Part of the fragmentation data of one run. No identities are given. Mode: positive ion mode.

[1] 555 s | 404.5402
119.069 6
133.093 4
147.110 5
231.193 4
246.087 11
266.094 5
358.088 8
362.216 8
376.157 17
386.174 100
387.148 24
388.197 5

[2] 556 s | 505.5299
271.106 5
410.214 6
426.119 4
428.256 22
429.174 5
434.250 16
435.323 5
446.290 100
447.291 31
486.189 4
487.340 6
489.187 27

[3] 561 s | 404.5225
246.130 14
294.054 5
340.150 4
344.112 4
358.174 12
360.147 4
376.164 12
386.161 100
387.136 19

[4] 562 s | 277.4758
121.104 26
147.170 16
149.135 22
189.119 13
193.101 27
199.174 14
203.131 12
207.069 48
217.148 46
221.170 20
230.109 11
231.180 31
241.173 76
259.116 100

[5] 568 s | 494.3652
184.033 30
476.294 100
477.288 25

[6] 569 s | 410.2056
160.071 9
178.050 15
191.079 9
231.061 6
299.069 5
373.170 5
390.230 12
391.230 14
392.189 100
393.058 5
393.274 7

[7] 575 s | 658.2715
257.012 5
288.048 4
300.059 8
317.049 68
318.044 8
388.204 7
410.137 10
426.151 100
427.150 24
428.163 10

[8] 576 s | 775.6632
360.168 18
370.171 8
388.179 100
389.176 16

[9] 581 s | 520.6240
184.039 100
184.985 5
502.304 68
503.317 23

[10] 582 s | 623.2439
369.112 63
386.212 31
388.274 39
423.118 98
441.164 32
477.230 100
495.224 60
551.151 98
552.260 39
569.172 75
576.247 65
577.264 32
594.307 39
604.256 61

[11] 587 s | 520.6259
184.036 68
236.099 5
255.070 6
460.186 6
501.279 10
502.269 100
503.263 33
504.275 8

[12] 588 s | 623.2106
386.140 27
388.188 21
404.204 24
423.177 17
551.210 20
569.159 15
575.290 100
576.281 37
593.321 20
594.300 19
603.244 33
604.272 38
605.298 17
606.262 25

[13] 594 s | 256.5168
114.959 94
195.083 31
210.958 28
212.172 19
219.147 97
229.210 68
239.057 54
240.053 100

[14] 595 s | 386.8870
110.076 37
133.085 20
147.131 10
200.163 26
246.089 13
322.175 12
332.085 15
340.065 22
346.104 11
358.155 100
359.207 21
360.147 85
368.150 24
370.184 59

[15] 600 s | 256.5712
117.052 10
135.020 7
163.143 35
177.053 11
181.022 6
187.000 5
187.147 4
199.146 46
200.053 8
227.053 10
237.073 100
238.052 42

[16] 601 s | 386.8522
110.045 11
200.145 14
246.090 12
252.085 7
280.089 13
332.116 11
340.143 13
342.186 13
344.131 7
358.137 52
359.179 13
360.170 100
368.108 10
370.139 47

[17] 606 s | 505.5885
255.096 100
256.117 15
257.091 6
273.097 69
274.101 19
408.162 18
421.127 7
457.283 11
458.247 5
469.300 4
487.241 32
488.238 13
489.244 13
496.603 5

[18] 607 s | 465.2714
169.063 13
215.113 5
227.107 10
311.167 6
325.220 7
337.144 11
347.164 5
365.175 8
391.179 5
401.212 7
429.238 21
430.280 8
447.244 100
448.236 32

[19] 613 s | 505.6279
255.099 100
256.075 13
273.081 39
275.161 7
349.096 7
408.068 8
457.240 11
459.236 49
466.524 6
477.249 10
486.228 12
487.192 45
488.282 28
489.199 50

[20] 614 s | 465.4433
169.071 13
205.139 12
217.106 11
233.054 13
235.177 16
307.125 11
325.272 13
419.228 14
429.246 42
436.261 19
446.251 17
447.264 100
448.245 23
449.210 13

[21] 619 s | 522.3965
184.035 100
185.046 5
504.306 82
505.300 19

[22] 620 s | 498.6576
236.118 8
463.192 5
479.238 7
480.353 100
481.349 30
482.320 16

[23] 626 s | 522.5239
184.050 100
185.106 7
273.123 10
275.049 21
289.127 67
290.012 11
291.069 62
292.029 6
434.227 7
477.313 6
503.315 13
504.300 97
505.272 32
506.323 17

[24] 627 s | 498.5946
171.060 5
236.139 8
419.136 5
479.202 6
480.337 100
481.320 35
482.350 15
483.364 4

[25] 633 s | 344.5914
102.119 63
103.104 6
120.082 100
121.091 5
189.147 5
222.179 5
240.282 17
282.235 13
285.178 5
298.261 8
300.333 88
301.354 13
325.081 7
325.379 11

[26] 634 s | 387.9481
200.088 5
246.069 7
252.033 7
280.116 15
332.130 19
340.178 11
342.163 7
358.178 42
359.174 8
360.135 100
361.146 19
368.132 11
370.155 40
371.139 10

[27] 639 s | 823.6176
423.227 34
477.212 25
569.192 47
570.274 14
623.247 100
624.219 26
677.266 36
678.268 13
695.315 23
751.276 56
752.281 19
769.314 61
770.313 19
803.366 11

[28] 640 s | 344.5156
102.110 71
120.119 69
149.053 14
240.168 22
245.135 13
268.252 14
273.084 17
282.272 18
285.178 14
295.106 11
300.297 100
324.262 32
325.025 13
327.178 11

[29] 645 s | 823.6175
423.211 40
569.177 60
570.228 35
623.229 100
624.212 25
677.348 45
751.301 53
769.365 75
770.301 23
803.480 26
804.506 35
806.433 24
819.391 31
821.424 36

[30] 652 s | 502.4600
174.030 5
206.053 100
207.051 13
485.290 22
486.306 8

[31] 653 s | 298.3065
109.147 26
111.141 29
165.210 15
179.961 10
183.122 32
205.113 10
212.982 23
261.116 9
263.147 15
278.206 28
279.206 100
280.010 38
280.214 17
281.136 11

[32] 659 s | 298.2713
148.141 14
154.812 11
160.053 16
179.924 18
181.147 11
184.928 14
225.147 17
233.188 51
243.093 15
261.173 49
278.148 17
279.129 100
279.935 29
280.167 22

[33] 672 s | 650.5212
236.027 100
237.070 7
238.062 10
294.093 16
386.236 5
396.991 6
548.413 5
588.228 5
604.327 18
622.357 7
631.472 6
632.323 8
633.170 6
634.247 9

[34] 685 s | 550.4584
180.027 5
236.049 28
294.062 5
295.098 7
393.136 6
467.311 5
489.169 5
515.195 6
521.239 5
530.374 5
531.343 18
532.227 7
533.221 100
534.237 38

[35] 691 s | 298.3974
125.113 35
137.116 30
138.970 35
180.104 39
198.116 25
201.239 28
243.242 20
252.116 45
257.053 29
270.328 22
278.084 33
279.271 48
279.928 100
288.751 24

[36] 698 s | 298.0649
100.026 22
113.085 14
124.977 31
153.052 34
158.129 18
176.178 16
180.040 18
181.085 10
211.022 10
261.116 16
270.303 28
278.927 13
280.099 100
282.303 14

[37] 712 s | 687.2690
271.144 20
436.286 19
554.281 23
600.207 22
622.409 34
640.286 20
652.295 100
652.494 41
653.321 26
667.342 53
668.359 87
669.279 43
669.491 20
670.399 83

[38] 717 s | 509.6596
255.096 10
259.105 100
260.143 14
261.021 7
273.044 20
275.101 8
276.087 6
277.092 24
279.153 56
333.655 6
490.213 5
491.357 13
492.411 6
493.292 8

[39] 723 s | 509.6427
255.169 5
259.054 30
273.113 100
274.098 14
275.064 14
276.112 10
277.123 37
278.049 6
279.175 6
386.162 6
476.303 5
490.202 4
491.225 13
493.193 6

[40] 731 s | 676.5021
218.094 13
336.114 94
337.075 14
350.169 58
354.095 12
449.162 24
463.182 24
549.257 43
563.233 100
564.275 25
656.471 30
657.365 28
658.435 18
659.374 13

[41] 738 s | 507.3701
275.112 100
276.106 13
489.188 20

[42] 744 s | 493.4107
229.122 7
241.003 18
241.213 5
257.067 20
259.063 100
260.138 8
275.026 6
350.366 6
448.213 7
465.204 16
466.127 7
474.218 8
475.201 5
484.522 6

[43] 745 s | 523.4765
240.030 8
273.109 69
274.163 9
313.266 85
314.272 20
331.193 10
357.690 20
358.231 14
358.814 5
359.180 100
359.664 18
360.158 11
405.144 7
479.244 15

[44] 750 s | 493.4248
256.178 23
257.156 52
259.095 100
260.091 32
261.063 31
267.064 24
301.135 31
434.317 44
465.194 49
474.329 30
475.175 25
475.381 36
476.458 48
477.189 42

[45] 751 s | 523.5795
255.120 49
256.045 23
273.052 100
274.018 22
289.099 28
313.261 52
358.181 26
359.196 40
359.685 31
479.333 46
495.378 21
504.242 49
505.315 33
506.308 19

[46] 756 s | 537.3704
271.124 9
304.121 7
305.165 100
306.220 15
311.128 8
409.206 6
493.408 8
503.290 22
504.245 7
517.307 7
518.308 19
519.292 56
520.273 14
521.266 6

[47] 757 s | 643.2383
349.143 29
386.152 62
387.176 26
409.180 49
554.276 27
579.317 41
581.316 39
597.218 44
599.318 72
623.357 100
623.583 33
624.397 75
625.325 80
626.333 59

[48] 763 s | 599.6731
386.093 69
388.144 63
404.149 24
429.268 17
467.178 17
527.805 21
537.256 27
552.456 24
555.242 43
580.448 39
581.328 100
582.201 63
582.434 43
583.353 32

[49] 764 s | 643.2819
387.160 33
405.297 25
409.242 33
556.244 31
557.198 28
581.279 36
583.416 30
598.410 27
599.246 41
623.317 86
623.568 71
624.312 92
625.393 100
626.343 62

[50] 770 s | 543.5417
175.074 12
203.125 12
231.123 50
249.080 62
277.178 14
381.207 11
399.256 34
400.252 12
417.197 23
479.324 25
489.263 17
507.275 51
525.300 100
526.322 41

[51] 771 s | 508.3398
212.212 100
213.234 9
214.226 22
273.074 8
277.176 6
381.100 7
386.166 10
426.210 5
473.275 16
488.394 10
489.246 44
490.289 24
491.312 26
498.241 6

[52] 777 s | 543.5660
231.151 20
249.081 24
275.173 20
295.131 14
399.193 37
417.271 25
479.290 20
489.266 38
507.292 43
508.261 25
524.283 55
525.340 100
526.338 48
527.322 24

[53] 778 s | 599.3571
365.199 26
386.136 25
387.134 20
388.162 32
404.176 36
523.278 30
537.277 24
555.186 27
556.206 18
579.332 60
580.352 61
581.334 100
582.347 71
583.329 17

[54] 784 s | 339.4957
139.084 4
157.108 4
167.142 4
199.109 6
213.190 7
223.227 5
241.125 6
255.155 11
269.164 8
283.195 7
303.302 28
304.296 7
321.276 100
322.322 12

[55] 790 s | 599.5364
285.026 62
358.063 28
361.159 20
368.098 20
380.335 25
386.139 62
404.199 42
524.448 24
537.315 48
555.293 39
580.417 51
581.269 100
582.301 83
583.381 32

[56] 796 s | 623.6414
587.315 14
605.327 100
606.321 40
607.278 9

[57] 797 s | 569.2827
275.115 29
287.073 26
317.163 46
319.208 29
321.238 26
335.257 44
336.184 26
337.123 43
346.070 28
524.356 33
550.355 100
551.244 52
552.283 57
553.315 26

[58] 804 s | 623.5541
386.199 34
388.138 19
391.244 13
567.279 10
577.249 18
579.390 12
587.317 11
593.422 29
596.388 11
597.316 10
604.313 23
605.333 100
606.285 32
607.287 35

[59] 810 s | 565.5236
315.167 11
333.173 100
334.165 17
340.221 14
341.277 11
386.128 8
387.200 9
520.285 9
529.316 7
537.371 7
546.244 8
547.330 27
548.388 14
549.333 6

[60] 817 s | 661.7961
341.299 32
405.204 45
449.230 51
480.249 100
480.731 93
481.217 94
481.727 87
482.181 35
483.063 27
549.358 45
563.362 30
613.405 28
643.406 31
645.363 29

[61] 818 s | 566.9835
273.135 29
317.168 19
333.146 38
335.137 15
341.247 59
342.242 18
387.213 100
387.708 72
388.197 39
388.724 31
389.188 16
547.248 15
549.422 27
551.344 61

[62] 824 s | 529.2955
222.022 32
295.192 67
386.064 32
388.397 53
483.300 40
485.255 52
502.349 31
503.422 49
509.340 100
510.367 66
511.425 39
512.359 60
512.657 29
513.211 38

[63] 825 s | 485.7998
255.103 36
256.093 50
384.201 21
414.763 29
436.243 26
441.359 20
465.231 25
466.502 37
467.270 33
468.337 34
469.381 28
477.829 100
478.369 21
483.287 20

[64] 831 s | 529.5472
206.049 26
231.108 16
233.103 17
341.360 15
386.137 27
387.214 15
482.248 16
483.289 39
485.189 25
509.434 38
510.306 100
511.311 79
512.354 82
513.367 25

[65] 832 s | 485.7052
203.159 29
326.360 13
338.313 14
393.230 19
415.211 16
429.785 17
439.418 20
440.265 12
466.310 16
467.359 25
468.324 27
469.258 15
477.838 100
478.356 47

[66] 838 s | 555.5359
324.224 31
371.168 28
407.249 26
442.118 24
454.393 29
510.088 28
511.199 30
519.403 26
520.481 25
536.251 40
536.831 25
537.333 100
538.383 46
539.006 34

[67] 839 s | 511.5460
227.157 27
255.097 58
283.050 25
296.267 31
438.459 27
465.362 32
467.272 55
477.332 29
492.182 37
492.385 39
493.353 100
494.441 73
495.216 36
495.417 35

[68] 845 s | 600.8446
285.115 5
358.148 35
359.170 11
360.191 14
386.153 91
387.173 17
388.199 88
389.167 21
404.108 6
581.369 5
582.210 6
582.569 11
583.322 5
599.235 100

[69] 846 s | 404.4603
246.097 4
294.027 5
344.109 7
358.165 21
359.164 7
368.157 5
376.149 17
386.150 100
387.156 24

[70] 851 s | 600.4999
358.157 36
359.092 7
360.166 11
386.142 100
387.154 21
388.189 80
389.151 15

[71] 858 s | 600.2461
285.071 5
358.161 30
360.187 10
371.219 9
386.109 99
387.156 16
388.190 100
389.201 17
530.287 4
555.178 5
580.371 9
581.366 6

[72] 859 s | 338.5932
128.117 6
135.106 11
139.127 7
149.049 8
156.162 6
163.179 5
177.184 8
191.125 7
226.146 6
268.214 6
303.281 90
304.311 17
321.264 100
322.324 19

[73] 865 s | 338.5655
109.109 16
121.079 9
135.104 14
149.095 13
163.164 7
177.121 10
191.153 13
226.233 8
247.164 8
268.188 6
303.282 100
304.346 16
321.273 82
322.332 16

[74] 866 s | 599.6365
271.135 20
285.076 10
313.171 25
329.169 14
358.114 19
371.195 100
372.233 22
386.146 48
387.167 11
388.220 36
416.188 8
555.189 16
580.417 12
582.389 9

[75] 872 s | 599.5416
285.011 12
313.284 19
358.148 37
359.115 17
360.177 13
371.248 18
386.154 100
388.198 88
389.144 16
432.271 19
545.542 15
555.191 25
579.350 13
582.383 15

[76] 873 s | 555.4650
233.164 76
255.145 35
259.089 42
278.062 73
313.129 65
482.411 100
483.378 48
491.311 61
493.337 92
509.330 54
511.238 45
535.590 42
536.353 36
537.435 58

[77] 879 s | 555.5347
215.006 26
325.176 53
349.178 27
371.187 25
455.127 26
483.321 26
509.314 100
511.238 67
528.378 81
529.414 39
536.401 62
538.373 73
539.205 54
539.393 25

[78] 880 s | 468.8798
172.121 6
197.052 15
297.357 39
311.041 5
324.274 21
325.379 34
326.392 6
410.385 8
449.423 10
450.450 7
451.266 16
452.419 36
466.483 12
467.217 100

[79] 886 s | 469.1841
137.085 12
151.014 13
172.121 14
218.866 9
297.335 12
324.331 20
325.299 25
326.219 10
409.280 13
422.240 10
449.370 9
450.343 15
451.293 10
467.251 100

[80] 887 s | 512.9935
240.269 24
255.140 33
256.161 15
324.301 15
325.302 13
368.323 9
396.345 8
422.453 48
422.692 7
439.277 8
467.268 10
493.214 10
495.288 13
511.205 100

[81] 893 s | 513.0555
240.283 7
255.107 7
256.228 5
283.172 5
325.262 13
350.321 5
351.312 9
369.307 11
422.488 34
423.359 12
467.234 5
494.493 5
511.205 100

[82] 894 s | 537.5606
197.124 17
213.084 8
255.117 100
256.156 17
367.067 7
491.386 6
493.372 4

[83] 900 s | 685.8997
331.293 18
385.303 29
429.173 20
515.320 37
599.211 95
640.243 41
641.309 18
643.247 30
649.392 27
651.521 34
666.319 23
666.703 21
668.296 25
683.339 100

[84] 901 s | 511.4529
324.309 95
325.246 26
350.333 46
351.351 23
368.377 74
396.382 56
410.327 20
422.394 100
423.520 28
437.407 25
438.407 66
439.365 27
465.261 21
467.124 21

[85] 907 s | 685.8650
455.117 20
509.366 15
515.237 31
599.225 100
600.263 22
639.506 15
640.316 44
641.247 27
643.222 35
662.210 21
666.653 32
667.437 31
668.294 46
683.493 45

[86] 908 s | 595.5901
213.048 7
255.162 27
271.112 19
272.171 4
313.171 100
314.140 17
577.238 8
578.281 4

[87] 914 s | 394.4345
134.096 100
135.097 11
267.139 7
268.133 29
269.176 13
282.163 8
283.290 4
322.236 39
323.231 34
324.203 7
335.233 5

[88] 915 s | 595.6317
255.124 22
256.086 7
271.044 20
313.165 100
314.087 16
315.169 5
331.132 6
454.326 14
509.202 7
511.150 4
511.349 8
531.519 5
576.476 6
577.139 13

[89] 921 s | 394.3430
134.066 100
135.089 12
199.054 5
267.210 13
268.111 57
269.126 21
282.134 6
283.104 5
322.236 49
323.216 58
324.143 5
335.100 4

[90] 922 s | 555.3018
237.080 8
239.031 8
255.036 7
286.024 9
297.143 57
435.298 19
451.331 5
470.366 6
493.395 100
494.354 19
511.291 24
527.384 5
536.426 10
538.296 8

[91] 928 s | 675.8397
218.121 29
336.140 100
350.108 80
354.219 27
419.191 30
463.302 38
541.352 43
542.370 17
549.233 69
550.201 16
563.237 95
564.398 24
641.052 21
657.395 17

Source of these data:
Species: Fungi
MS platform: amaZon X
Preparation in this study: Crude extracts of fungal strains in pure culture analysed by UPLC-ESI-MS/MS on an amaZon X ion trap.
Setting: root endosphere isolate
Material: crude extract of pure fungal culture
Method: UPLC-ESI-MS/MS, amaZon X
Study: Metabolomics-based chemotaxonomy of root endophytic fungi - UPLC-ESI-MS/MS dataset
Repository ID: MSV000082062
